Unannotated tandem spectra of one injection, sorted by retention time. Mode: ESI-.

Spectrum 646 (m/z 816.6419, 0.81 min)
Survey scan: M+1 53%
strong (>30%): 59.0140 757.5125
medium (5-30%): 83.0122 130.0543 255.2417 301.2189 533.2548 569.2170 695.4862 697.5038 715.4888 721.4932 742.5453
weak (<5%): 60.9885

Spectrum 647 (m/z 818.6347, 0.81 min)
strong (>30%): 59.0140 60.9929 255.2282 697.5038 715.5227 717.5164 744.5724 756.5690 757.5241 759.5522
medium (5-30%): 175.0601 413.2938 699.5168 723.5028

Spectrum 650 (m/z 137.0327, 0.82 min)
strong (>30%): 76.9703
medium (5-30%): 94.9794

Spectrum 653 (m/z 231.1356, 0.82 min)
strong (>30%): 41.9999 43.0206 46.9963 57.0390 57.9757 59.0140 80.9649 83.0507 85.0281 101.0630 122.0606 129.0546 169.0967 225.1588

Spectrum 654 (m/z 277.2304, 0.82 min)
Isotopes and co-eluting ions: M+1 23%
strong (>30%): 41.9999 61.9880 79.9552 80.9636 96.9577 119.9736 124.0090 125.0126 129.0514 135.0421 196.9615 236.9708
medium (5-30%): 43.0021 46.9973

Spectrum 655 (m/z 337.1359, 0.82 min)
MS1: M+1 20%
strong (>30%): 116.0488 121.0287 132.0443 150.0553 190.0494 246.0909
medium (5-30%): 41.9990 93.0338 128.0492 156.0443 172.0388 202.0488 289.0971 307.1083

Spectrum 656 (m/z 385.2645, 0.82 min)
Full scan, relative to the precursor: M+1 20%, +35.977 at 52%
strong (>30%): 169.0986 200.1417
medium (5-30%): 84.0088 87.0551 116.0503 183.1143 190.0533 201.1270 268.1994 309.2299
weak (<5%): 125.1069 129.1009 182.1287 246.0931

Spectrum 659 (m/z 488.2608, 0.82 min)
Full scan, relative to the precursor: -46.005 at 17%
strong (>30%): 61.9880
medium (5-30%): 59.0150 79.9564 91.0385 101.0248 119.9751 122.9783 129.0546 130.0623 167.0762 175.0155 414.2542 425.2582 426.3108

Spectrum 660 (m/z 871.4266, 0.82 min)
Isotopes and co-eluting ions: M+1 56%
strong (>30%): 533.2483
weak (<5%): 337.1190 489.2625

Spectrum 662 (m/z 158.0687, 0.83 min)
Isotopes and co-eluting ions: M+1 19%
strong (>30%): 41.9972 59.0204 61.9891 79.9602 125.9319 128.0540 129.0626 130.0720
medium (5-30%): 41.0158 43.0068 46.0178 54.0388 56.9838 60.0201

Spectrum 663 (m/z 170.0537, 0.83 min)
strong (>30%): 41.9981 61.9891 79.9565 96.9563 110.0266 125.0111 130.0720 138.0241 140.0407
medium (5-30%): 59.0096 93.9755 122.0233 122.9581 124.0357

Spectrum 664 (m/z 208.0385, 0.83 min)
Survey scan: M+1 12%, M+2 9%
strong (>30%): 79.9565 80.9662 122.9752 124.0059
medium (5-30%): 41.9990 61.9891 81.9517 82.9675 94.9781 100.0385 106.9877 208.0373
weak (<5%): 59.0172 60.0244

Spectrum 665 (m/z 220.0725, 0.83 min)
strong (>30%): 79.9577 80.9674 81.9542 82.9585 205.1247
medium (5-30%): 65.9986 72.9939 106.9862 108.9707 110.0236 112.0196 119.9751 124.0059 133.9909

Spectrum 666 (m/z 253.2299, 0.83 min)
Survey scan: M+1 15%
strong (>30%): 43.0206 59.0129 61.9924 79.9565 80.9674 81.9542 82.9585 92.0617 95.9351 97.0685 124.9671 157.1258 171.1405 175.0620

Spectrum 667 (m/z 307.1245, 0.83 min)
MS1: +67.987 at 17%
strong (>30%): 61.9880 79.9602 80.9636 91.0546 93.0324 119.9767 120.9793 129.0546 150.0536 227.1983 250.0173
medium (5-30%): 46.9973 59.0129 96.9591

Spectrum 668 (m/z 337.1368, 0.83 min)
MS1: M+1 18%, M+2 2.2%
strong (>30%): 116.0503 121.0288 150.0553 190.0514 246.0909 307.1108
medium (5-30%): 93.0338 128.0524 131.0386 132.0460 156.0443 160.0405 162.0557 289.0996

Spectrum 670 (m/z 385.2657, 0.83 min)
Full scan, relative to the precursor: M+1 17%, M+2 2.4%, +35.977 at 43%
strong (>30%): 169.0968 200.1417
medium (5-30%): 84.0075 87.0577 183.1143 201.1251 268.2018 309.2275
weak (<5%): 125.1085 129.1041 224.1394

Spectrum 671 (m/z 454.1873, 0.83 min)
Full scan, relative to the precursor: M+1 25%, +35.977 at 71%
strong (>30%): 200.1437
medium (5-30%): 119.9798 155.1206 169.0950 183.1143 189.0666 201.1231 202.0549 268.2064 309.2250 353.2245 372.1958 385.2404 424.1665

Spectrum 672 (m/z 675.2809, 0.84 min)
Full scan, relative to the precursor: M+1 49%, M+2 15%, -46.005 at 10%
strong (>30%): 190.0495 307.1084 337.1190
medium (5-30%): 121.0288 202.0489 220.0534 243.0756 289.0948 319.1110 385.2349 454.2675 595.3779
weak (<5%): 61.9902 116.0518

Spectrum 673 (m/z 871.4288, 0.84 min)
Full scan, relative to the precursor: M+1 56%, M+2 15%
strong (>30%): 533.2484
weak (<5%): 307.1182 337.1242 489.2595 595.3813

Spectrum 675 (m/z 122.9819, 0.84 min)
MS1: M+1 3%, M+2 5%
strong (>30%): 79.9590

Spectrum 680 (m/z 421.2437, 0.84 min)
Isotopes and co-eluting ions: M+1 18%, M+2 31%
strong (>30%): 169.1004 200.1338 385.2376
medium (5-30%): 183.1143 201.1270 253.2161 257.0095 268.1972 309.2299 311.0836 353.2324
weak (<5%): 152.0693 205.0140 285.0044

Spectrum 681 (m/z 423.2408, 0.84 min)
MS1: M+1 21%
strong (>30%): 200.1358 255.2372 385.2404
medium (5-30%): 80.9649 119.9798 167.0127 169.0968 183.1124 309.2324 353.2219
weak (<5%): 79.9590 87.0551 110.9853 129.0466

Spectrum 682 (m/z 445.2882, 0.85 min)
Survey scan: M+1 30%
strong (>30%): 200.1397 385.2431
medium (5-30%): 169.0950 183.1124 201.1251 309.2275 353.2139
weak (<5%): 84.0101 224.1373

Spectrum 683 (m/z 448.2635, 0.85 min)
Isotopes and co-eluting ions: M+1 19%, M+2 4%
strong (>30%): 61.9880

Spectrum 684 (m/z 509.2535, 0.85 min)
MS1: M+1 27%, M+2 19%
strong (>30%): 122.9752
medium (5-30%): 79.9565 94.9808
weak (<5%): 61.9869

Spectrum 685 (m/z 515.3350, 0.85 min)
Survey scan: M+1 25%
strong (>30%): 129.0546

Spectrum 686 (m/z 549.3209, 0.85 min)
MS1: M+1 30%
strong (>30%): 91.0546 163.0393
medium (5-30%): 129.0562

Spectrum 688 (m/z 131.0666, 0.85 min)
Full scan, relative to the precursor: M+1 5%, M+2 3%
strong (>30%): 41.0086 57.0369 59.0172 61.9891 69.0377 76.9802 87.0722 95.9502 99.9304 100.9373

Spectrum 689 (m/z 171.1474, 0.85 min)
strong (>30%): 44.0153 45.0006 47.0137 59.0140 67.0289 69.0015 70.9919 73.0287 75.0103 79.9565 85.9950 95.9502 144.0553 171.1479

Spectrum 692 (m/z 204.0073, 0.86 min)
strong (>30%): 94.0300 96.0080
medium (5-30%): 79.9577
weak (<5%): 41.9990 66.0340 119.9752

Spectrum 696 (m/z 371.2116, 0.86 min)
strong (>30%): 59.0161 80.9611 106.9761 110.0251 124.0106 129.0546 144.0739 169.0950 186.0872 190.0514 190.9961 275.2042 285.0282 325.0250

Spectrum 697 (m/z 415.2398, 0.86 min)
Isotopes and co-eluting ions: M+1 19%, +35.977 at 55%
strong (>30%): 169.1004 186.0872
medium (5-30%): 110.0251 127.0525 129.0658 144.0772 168.0768 226.1109 258.1485 277.2245 295.1837 329.1856 339.1657 371.1934

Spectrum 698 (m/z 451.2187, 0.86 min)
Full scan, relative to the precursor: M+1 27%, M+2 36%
strong (>30%): 169.0621 186.0891 371.1907
medium (5-30%): 61.9902 107.0459 110.0222 119.9767 168.0732 201.1330 282.1198 329.1907 339.1839 367.2725 415.2303

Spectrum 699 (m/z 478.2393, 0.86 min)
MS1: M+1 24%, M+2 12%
strong (>30%): 61.9891
weak (<5%): 122.9752 371.2096

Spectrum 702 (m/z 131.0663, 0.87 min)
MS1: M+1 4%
strong (>30%): 41.0041 41.9981 43.0197 59.0258 69.0003 71.0156 76.9728 83.9328 100.9359 101.0588 103.0577 113.0632 115.9186

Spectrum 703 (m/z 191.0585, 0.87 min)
strong (>30%): 79.9577 80.9649 164.0349
medium (5-30%): 106.9819
weak (<5%): 59.0140 103.9699 174.8873

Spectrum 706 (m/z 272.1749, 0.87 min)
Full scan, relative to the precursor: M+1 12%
strong (>30%): 79.9577 80.9636 87.0617 95.9516 98.0248 119.9767 127.0842 137.0336 154.0984 164.1105 169.0950 218.0546 226.2186
medium (5-30%): 41.9981

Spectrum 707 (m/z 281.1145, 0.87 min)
strong (>30%): 41.9990
medium (5-30%): 129.0546
weak (<5%): 91.0546 119.9782

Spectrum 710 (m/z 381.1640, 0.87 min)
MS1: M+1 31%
strong (>30%): 61.9858 72.9903 80.9649 91.0546 94.9849 116.0503 122.9721 124.0044 128.0556 129.0626 130.0672 156.0426 185.0687 215.0828

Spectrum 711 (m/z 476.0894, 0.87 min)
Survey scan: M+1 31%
strong (>30%): 96.9591 240.9986 283.2563
medium (5-30%): 78.9181 79.9590 91.0559 112.9497 119.9721 122.9768 163.0393 192.0034 234.0573 381.2348 396.1063

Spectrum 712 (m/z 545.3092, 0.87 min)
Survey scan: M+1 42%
strong (>30%): 91.0600 129.0546 371.1934 476.0828 501.2372
medium (5-30%): 61.9935 122.9815 159.0287 163.0411 186.0968 218.0069 283.2515 473.2324 476.2821

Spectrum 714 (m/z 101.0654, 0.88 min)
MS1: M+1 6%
strong (>30%): 42.0008 43.0169 45.0035 57.0209 57.9875 72.9963 84.9530

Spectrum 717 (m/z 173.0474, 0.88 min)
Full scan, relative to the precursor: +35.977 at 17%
strong (>30%): 136.9349
medium (5-30%): 46.9982 63.9618 76.9715 154.9491
weak (<5%): 41.0041 41.9962 44.9959 45.9950 59.0183 78.9206 95.9529 96.9577 131.0370

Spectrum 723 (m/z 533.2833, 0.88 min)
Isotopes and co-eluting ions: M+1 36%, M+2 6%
strong (>30%): 474.2416 489.2625
weak (<5%): 80.9168

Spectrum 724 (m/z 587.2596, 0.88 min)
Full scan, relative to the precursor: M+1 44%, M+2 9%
strong (>30%): 489.2625 511.2126
medium (5-30%): 474.2416 483.2137 533.2645 543.2411
weak (<5%): 75.0078 484.2213

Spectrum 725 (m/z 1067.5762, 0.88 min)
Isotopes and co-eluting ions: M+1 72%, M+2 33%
strong (>30%): 511.2062 533.2516
medium (5-30%): 483.2137 543.2443
weak (<5%): 587.2414

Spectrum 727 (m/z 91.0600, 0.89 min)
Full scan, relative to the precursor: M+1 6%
strong (>30%): 44.9997 59.9721 61.1489 74.7634 74.9920

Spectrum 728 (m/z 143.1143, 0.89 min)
strong (>30%): 80.9168
medium (5-30%): 41.9981
weak (<5%): 81.9542

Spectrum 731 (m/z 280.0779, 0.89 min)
strong (>30%): 79.9590 80.9636 106.9790 124.0043 172.0738
medium (5-30%): 61.9913 78.9206 83.0097 91.0559 121.9923 135.9680 157.0536 194.0123 265.0352

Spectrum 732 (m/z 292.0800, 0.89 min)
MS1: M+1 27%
strong (>30%): 79.9552 80.9636 106.9790 194.0143
medium (5-30%): 61.9891 78.9194 94.9808 96.9619 120.9762 124.0106 125.9997 136.0139 141.0719 184.0835

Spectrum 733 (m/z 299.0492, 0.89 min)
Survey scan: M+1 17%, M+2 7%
strong (>30%): 44.0153 79.9552 80.9156 210.0243
medium (5-30%): 41.9972 73.0287 78.9156 96.9605 124.0090 130.0687 175.0880 185.0037 195.0158 255.0486

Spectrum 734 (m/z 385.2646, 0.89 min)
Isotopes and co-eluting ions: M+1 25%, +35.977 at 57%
strong (>30%): 169.1004 200.1337
medium (5-30%): 59.0172 78.9169 80.9156 87.0564 129.0594 175.0880 182.1230 183.1124 201.1230 210.0202 268.2064 309.2398

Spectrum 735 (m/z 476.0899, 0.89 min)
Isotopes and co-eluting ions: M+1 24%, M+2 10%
strong (>30%): 78.9169 122.9752 240.9964 283.2657
medium (5-30%): 79.9564 80.9181 94.9808 96.9605 119.9767 158.8427 163.0393 192.0053 194.0143
weak (<5%): 120.9793

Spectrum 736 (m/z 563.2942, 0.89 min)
strong (>30%): 61.9869 470.2624
medium (5-30%): 122.9768 129.0546 283.2609 372.1740 402.1761 459.2260 475.2582 476.0735 476.2789 492.2231 501.2182 519.2382

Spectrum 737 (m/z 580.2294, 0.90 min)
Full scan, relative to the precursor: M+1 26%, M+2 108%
strong (>30%): 78.9194
medium (5-30%): 470.2593

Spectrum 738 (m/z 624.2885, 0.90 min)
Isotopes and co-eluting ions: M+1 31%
strong (>30%): 122.9736
medium (5-30%): 78.9194
weak (<5%): 94.9808 470.2593 580.1963

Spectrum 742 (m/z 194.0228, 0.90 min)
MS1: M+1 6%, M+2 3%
strong (>30%): 79.9577 80.9649 124.0059
medium (5-30%): 41.9990 86.0249 106.9790
weak (<5%): 121.9923

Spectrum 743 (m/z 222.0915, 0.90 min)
strong (>30%): 79.9564 119.9736 124.0090
medium (5-30%): 80.9649 106.9804
weak (<5%): 41.9981 78.9206 86.0236 114.0921 156.1022 194.0162

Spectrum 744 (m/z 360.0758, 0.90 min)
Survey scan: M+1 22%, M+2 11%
strong (>30%): 80.9661 96.9591
medium (5-30%): 74.0216 79.9527 106.9848 119.9705 122.9768 124.0137 125.0142 152.9873 164.0385 176.0544 230.0647 342.0549

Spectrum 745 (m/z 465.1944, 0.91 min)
strong (>30%): 78.9194
medium (5-30%): 80.9168 122.9768
weak (<5%): 119.9751 194.0143 301.8778

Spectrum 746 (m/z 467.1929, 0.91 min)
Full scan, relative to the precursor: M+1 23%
strong (>30%): 80.9168
medium (5-30%): 78.9194
weak (<5%): 119.9736 129.0578

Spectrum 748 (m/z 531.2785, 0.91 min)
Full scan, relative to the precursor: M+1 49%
strong (>30%): 78.9206 487.2472
medium (5-30%): 80.9130 194.0104 299.1760 470.2654 472.2209
weak (<5%): 129.0530

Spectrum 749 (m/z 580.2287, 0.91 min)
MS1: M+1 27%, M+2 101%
strong (>30%): 78.9181
medium (5-30%): 470.2593

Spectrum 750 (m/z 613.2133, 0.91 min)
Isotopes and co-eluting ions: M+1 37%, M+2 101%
strong (>30%): 78.9181

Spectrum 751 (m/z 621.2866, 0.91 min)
strong (>30%): 119.9767
medium (5-30%): 78.9181 79.9564

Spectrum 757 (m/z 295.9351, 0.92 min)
strong (>30%): 124.0106 194.0143
medium (5-30%): 79.9615 80.9623 106.9819 188.0650
weak (<5%): 78.9194 86.0223 96.9605 119.9736 121.9907 122.9752 133.9941 160.0742

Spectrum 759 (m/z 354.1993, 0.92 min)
strong (>30%): 78.9206 79.9539 80.9181 194.0182 230.0477 340.2043
medium (5-30%): 74.0289 78.0342 81.9542 94.9822 122.9814 124.0028 150.0777 354.1997

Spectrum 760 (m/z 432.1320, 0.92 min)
strong (>30%): 78.9181 158.8462
medium (5-30%): 80.9168
weak (<5%): 194.0123

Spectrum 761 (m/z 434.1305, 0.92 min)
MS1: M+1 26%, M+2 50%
strong (>30%): 78.9181 80.9156 160.8432
weak (<5%): 61.9880 79.9590 154.0216 194.0182

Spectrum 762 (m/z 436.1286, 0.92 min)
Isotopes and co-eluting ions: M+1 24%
strong (>30%): 80.9181 162.8384
medium (5-30%): 78.9206 160.8450
weak (<5%): 119.9751 434.2660

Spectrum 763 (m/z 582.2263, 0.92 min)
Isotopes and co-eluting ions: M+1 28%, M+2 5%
strong (>30%): 80.9156
medium (5-30%): 78.9206 470.2593

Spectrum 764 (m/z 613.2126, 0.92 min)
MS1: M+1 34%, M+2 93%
strong (>30%): 78.9194
weak (<5%): 80.9130 582.1951

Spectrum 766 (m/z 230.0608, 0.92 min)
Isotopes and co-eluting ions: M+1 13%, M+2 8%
strong (>30%): 106.0420 150.0931
medium (5-30%): 78.9181 79.9627 80.9661 86.0015 94.0272 95.0137 105.0387 107.0531 108.0207 122.0652 157.8365 160.0493

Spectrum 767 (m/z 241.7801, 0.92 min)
strong (>30%): 78.9169
medium (5-30%): 42.0026 57.9757 74.9908 78.0317 79.9640 80.9181 82.9597 94.9835 119.9751 123.9840 134.0299 150.0897 162.8509

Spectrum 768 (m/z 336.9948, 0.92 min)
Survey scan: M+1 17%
strong (>30%): 78.9193 119.9751 194.0162
medium (5-30%): 79.9577 80.9168 122.9767 124.0074 164.0367 199.1330 279.1933 319.2364
weak (<5%): 59.0172 91.0559 106.9833

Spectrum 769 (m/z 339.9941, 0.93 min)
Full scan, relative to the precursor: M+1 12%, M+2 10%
strong (>30%): 122.9767 194.0103
medium (5-30%): 78.9193 79.9564 124.0043
weak (<5%): 80.9206 94.9863 106.9818 119.9751

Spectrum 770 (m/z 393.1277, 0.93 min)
strong (>30%): 80.9168
medium (5-30%): 78.9169 122.9736 194.0142
weak (<5%): 59.0118 196.8057 198.8039 229.0108 248.9762 303.0190 365.0511

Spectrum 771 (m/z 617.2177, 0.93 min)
strong (>30%): 80.9168
medium (5-30%): 78.9156 119.9705 121.9798 194.0123 274.8405 295.9180 383.0258 399.9696 535.2589
weak (<5%): 182.8272 205.0160 276.8174 357.0193

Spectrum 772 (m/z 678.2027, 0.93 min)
strong (>30%): 78.9193 80.9181 194.0162 295.1305 578.2210 596.2627
medium (5-30%): 122.9752 176.9898 297.1207 299.0204 483.1673 518.2523 552.2460 562.2645

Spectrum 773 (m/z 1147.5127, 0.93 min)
strong (>30%): 78.9169 613.1818
medium (5-30%): 1067.5217
weak (<5%): 80.0708 80.9193 96.9577 193.9966 352.9418 374.7240 384.2506 485.1648 613.4742 615.1670 755.6222

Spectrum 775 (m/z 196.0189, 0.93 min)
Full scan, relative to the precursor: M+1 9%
strong (>30%): 81.9542 82.9623 126.0044
medium (5-30%): 42.0008 78.9206 79.9564 86.0275 108.9780 124.0043
weak (<5%): 43.0187 80.9699 88.0307 114.9327

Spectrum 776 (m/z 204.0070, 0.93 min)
strong (>30%): 78.9169 79.9589 80.9636 96.0107
medium (5-30%): 78.0305 94.0286 106.9833 124.0090
weak (<5%): 41.9999 59.0139 81.9529 126.0044

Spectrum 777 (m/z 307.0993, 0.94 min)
strong (>30%): 80.9168
medium (5-30%): 78.9193

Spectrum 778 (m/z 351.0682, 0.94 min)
strong (>30%): 78.9193 80.9156 96.9577 125.0393 184.9826 194.0103 209.9815 225.0112
medium (5-30%): 42.0017 59.0183 119.9766 124.0074 133.9860 155.9793

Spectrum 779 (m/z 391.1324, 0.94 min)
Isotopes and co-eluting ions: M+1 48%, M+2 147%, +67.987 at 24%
strong (>30%): 78.9193
medium (5-30%): 80.9143 194.0162 196.0042
weak (<5%): 79.9552 248.9695 255.2281

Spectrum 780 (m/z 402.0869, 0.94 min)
strong (>30%): 78.9181
medium (5-30%): 80.9143 122.9799 184.8240 194.0123 205.8922 375.1431
weak (<5%): 124.0184 158.8497 160.8485 180.8262 182.8215 196.0002 203.9068

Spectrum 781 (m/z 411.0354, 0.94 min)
strong (>30%): 194.0142
medium (5-30%): 78.9181 80.9168 124.0059
weak (<5%): 96.9591

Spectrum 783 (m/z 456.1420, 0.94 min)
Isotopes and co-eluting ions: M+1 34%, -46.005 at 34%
strong (>30%): 78.9206 80.9181 122.9783 376.2435
medium (5-30%): 59.0129 79.9564 119.9797 124.0027 129.0530 166.0497 177.8733 261.0329 396.1648 414.1312

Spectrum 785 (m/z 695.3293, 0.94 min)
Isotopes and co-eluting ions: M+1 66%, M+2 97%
strong (>30%): 194.0142
medium (5-30%): 78.9206 80.9206 119.9766 135.9746 153.9779 193.8225 194.2394 196.0160 473.0151 491.0608 553.2405 613.2515 615.2158

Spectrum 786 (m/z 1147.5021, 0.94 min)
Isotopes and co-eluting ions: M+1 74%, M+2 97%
strong (>30%): 78.9156 613.1783
medium (5-30%): 182.8291 194.0201 196.0061 489.2593 533.2644 550.2729 677.2145 695.1378 854.5427 1004.8047 1023.9879 1074.5721

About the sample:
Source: Haliotis discus hannai
Mass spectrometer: ABI Sciex 5600 TripleTOF
Material: hepatopancreas
Treatment: 31 °C acute heat for 3 hours
Method: negative ion mode, HILIC
Acclimation: 30 °C for 62 days
Run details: heat exposure: group H exposure to 31°C for 3hours; chromatography: HILIC; Acquity UPLC BEH Amide (100 x 2.1mm, 1.7µm)
Title: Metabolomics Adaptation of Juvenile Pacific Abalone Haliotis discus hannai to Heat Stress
